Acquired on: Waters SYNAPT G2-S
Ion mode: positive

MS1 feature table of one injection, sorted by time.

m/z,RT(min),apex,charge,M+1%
113.963,2.90,4.9e2,-,-
141.958,2.90,3.2e2,-,-
279.093,2.90,2.2e2,-,-
98.961,2.90,2.1e2,-,-
136.061,2.92,2.6e2,-,-
104.008,2.93,2.3e2,-,-
102.012,2.93,2.1e2,-,-
279.088,2.93,2.6e2,-,-
171.147,2.94,2.4e2,-,-
141.957,2.94,2.5e2,-,-
194.116,2.94,2.2e2,-,-
437.471,2.94,2.6e2,-,-
115.957,2.96,3.8e2,-,-
142.964,2.98,2.6e2,-,-
133.926,3.00,2.3e2,-,-
329.066,3.00,2.2e2,-,-
437.470,3.01,2.9e2,-,-
396.539,3.02,3.0e2,-,-
125.985,3.02,2.4e2,-,-
131.929,3.02,4.3e2,-,-
327.072,3.03,2.4e2,-,-
115.957,3.04,2.8e2,-,-
411.516,3.04,2.5e2,-,-
171.148,3.05,2.6e2,-,-
428.031,3.05,2.7e2,-,-
97.968,3.10,3.5e2,-,-
141.957,3.10,2.9e2,-,-
104.008,3.10,3.3e2,-,-
396.537,3.10,2.2e2,-,-
126.970,3.10,2.7e2,-,-
279.091,3.10,4.0e2,1,30
437.469,3.11,2.5e2,-,-
438.567,3.11,2.4e2,-,-
125.985,3.11,3.1e2,-,-
115.957,3.12,2.9e2,-,-
410.022,3.12,2.5e2,-,-
214.916,3.15,2.4e2,-,-
428.031,3.17,2.3e2,-,-
437.473,3.18,2.4e2,2,32
133.926,3.18,2.2e2,-,-
411.522,3.19,2.6e2,-,-
115.956,3.19,2.2e2,-,-
126.971,3.20,2.9e2,-,-
104.008,3.22,2.9e2,-,-
411.514,3.22,3.1e2,-,-
396.541,3.22,2.6e2,-,-
279.090,3.24,3.5e2,-,-
113.963,3.25,5.1e2,-,-
131.928,3.26,4.4e2,-,-
411.517,3.27,3.1e2,2,42
428.032,3.32,2.9e2,-,-
437.471,3.33,2.7e2,-,-
279.089,3.34,3.4e2,-,-
113.963,3.35,3.9e2,-,-
396.539,3.35,3.2e2,2,43
126.970,3.35,2.2e2,-,-
125.985,3.37,3.1e2,-,-
260.182,3.37,3.0e2,-,-
104.008,3.39,3.4e2,-,-
115.956,3.42,2.4e2,-,-
141.957,3.42,2.2e2,-,-
125.985,3.42,2.3e2,-,-
137.986,3.43,4.6e2,-,-
410.021,3.43,2.4e2,-,-
428.033,3.44,2.5e2,-,-
214.916,3.45,2.9e2,-,-
437.471,3.45,2.6e2,-,-
171.148,3.45,2.3e2,-,-
97.968,3.47,4.0e2,-,-
117.953,3.47,2.2e2,-,-
411.514,3.48,2.6e2,-,-
113.963,3.52,5.0e2,-,-
136.060,3.52,2.2e2,-,-
411.012,3.54,3.8e2,-,-
115.956,3.54,2.2e2,-,-
141.957,3.54,2.6e2,-,-
137.986,3.55,3.5e2,-,-
437.474,3.55,2.9e2,-,-
428.035,3.60,2.4e2,-,-
125.986,3.60,2.3e2,-,-
171.148,3.63,2.3e2,-,-
396.538,3.67,2.8e2,-,-
227.088,3.69,2.9e2,-,-
411.518,3.70,2.5e2,2,56
125.985,3.71,2.3e2,-,-
131.929,3.74,2.9e2,-,-
279.091,3.76,3.4e2,-,-
141.957,3.76,3.0e2,-,-
115.956,3.78,2.9e2,-,-
97.967,3.79,4.2e2,-,-
97.969,3.79,2.6e2,-,-
214.916,3.80,2.4e2,-,-
115.958,3.80,2.2e2,-,-
136.060,3.81,2.2e2,-,-
437.471,3.81,2.7e2,-,-
428.031,3.81,2.5e2,-,-
396.537,3.81,2.4e2,-,-
104.008,3.81,2.2e2,-,-
137.986,3.85,3.4e2,-,-
131.929,3.86,3.7e2,-,-
